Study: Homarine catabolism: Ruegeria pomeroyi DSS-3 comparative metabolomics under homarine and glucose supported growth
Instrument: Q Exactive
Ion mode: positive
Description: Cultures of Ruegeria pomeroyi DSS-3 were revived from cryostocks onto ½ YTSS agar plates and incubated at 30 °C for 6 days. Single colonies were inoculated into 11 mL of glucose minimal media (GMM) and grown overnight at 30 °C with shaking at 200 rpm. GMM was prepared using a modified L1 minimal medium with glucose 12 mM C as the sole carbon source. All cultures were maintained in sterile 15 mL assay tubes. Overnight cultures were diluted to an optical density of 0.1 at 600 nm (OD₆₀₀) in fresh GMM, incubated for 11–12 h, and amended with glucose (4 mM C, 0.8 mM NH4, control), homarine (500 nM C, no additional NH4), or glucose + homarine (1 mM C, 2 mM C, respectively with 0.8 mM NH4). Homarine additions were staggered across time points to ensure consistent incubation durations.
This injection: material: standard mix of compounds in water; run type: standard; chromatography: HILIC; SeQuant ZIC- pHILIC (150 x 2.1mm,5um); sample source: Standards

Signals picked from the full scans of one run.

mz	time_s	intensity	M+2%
114.0665	704	9.1e4	-
115.0869	704	8.9e4	-
228.0688	704	8.9e4	-
126.0663	704	8.8e4	-
88.0511	704	8.7e4	-
100.0874	704	8.6e4	-
84.0562	704	7.5e4	-
122.0715	704	7.2e4	-
128.0819	704	7.2e4	-
126.1027	704	7.1e4	-
125.0824	704	7.0e4	-
156.0325	704	6.9e4	-
131.0816	704	6.8e4	-
100.0510	704	6.7e4	-
94.5458	704	5.7e4	-
71.0611	704	5.7e4	-
146.0924	704	5.7e4	-
198.1236	704	5.6e4	-
60.0673	704	5.0e4	-
117.1138	704	4.7e4	-
133.0609	704	4.7e4	-
117.1026	704	4.7e4	-
137.0822	704	4.2e4	-
85.0402	704	4.1e4	-
152.0819	704	3.9e4	-
130.0612	704	3.8e4	-
99.0921	704	3.7e4	-
198.0873	704	3.6e4	-
141.0659	704	3.6e4	-
129.1024	704	3.5e4	-
104.1074	704	3.3e4	-
209.1034	704	3.1e4	-
127.0616	704	2.9e4	-
142.0612	704	2.5e4	-
170.1289	704	2.4e4	-
108.0566	704	2.3e4	-
153.0771	704	2.3e4	-
114.0553	704	2.1e4	-
136.0870	704	2.1e4	-
158.0813	704	2.1e4	-
271.0653	704	1.9e4	-
160.0969	704	1.9e4	-
290.1097	705	1.3e5	-
111.0395	705	2.2e4	-
150.1026	705	1.9e4	-
61.0615	705	1.8e4	-
141.0005	706	7.2e4	-
144.9275	706	3.3e4	-
66.0346	706	2.3e4	-
92.0596	706	2.2e4	-
121.0763	706	2.1e4	-
149.0599	706	1.9e4	-
91.0548	707	3.5e4	-
72.0451	708	1.1e5	-
171.0615	708	3.3e4	-
183.0781	708	2.3e4	-
251.0341	708	2.1e4	-
192.0094	709	4.0e4	-
189.1234	709	3.9e4	-
185.0921	709	3.7e4	-
246.0199	709	3.2e4	-
188.1282	709	1.8e4	-
151.0968	710	2.2e4	-
203.0461	710	2.1e4	-
128.1071	710	1.9e4	-
206.0401	711	5.5e4	-
168.0438	711	2.6e4	-
111.0669	711	2.4e4	-
193.0435	712	5.5e4	-
194.0775	712	2.2e4	-
172.0969	712	2.1e4	-
166.0863	712	2.1e4	-
246.0575	712	2.0e4	-
131.0816	713	5.6e4	-
266.0987	713	4.3e4	-
79.0423	713	2.9e4	-
122.0266	713	1.9e4	-
82.0658	713	6.4e4	-
181.0642	713	3.3e4	-
104.0906	713	2.4e4	-
169.0459	713	2.3e4	-
105.0680	714	8.4e4	-
220.0193	714	8.1e4	-
241.0494	714	3.5e4	-
165.0637	714	3.4e4	-
206.0252	714	2.2e4	-
155.1179	714	2.1e4	-
226.7533	714	2.1e4	-
241.9920	714	1.9e4	-
259.9991	715	3.2e4	-
106.0527	715	2.3e4	-
280.0777	715	2.2e4	-
116.0709	716	1.4e5	-
207.0592	716	3.9e4	-
179.1624	716	2.4e4	-
240.0532	716	2.1e4	-
315.1583	716	2.0e4	-
223.9868	716	1.9e4	-
68.0502	717	1.3e5	-
225.0720	717	8.9e4	-
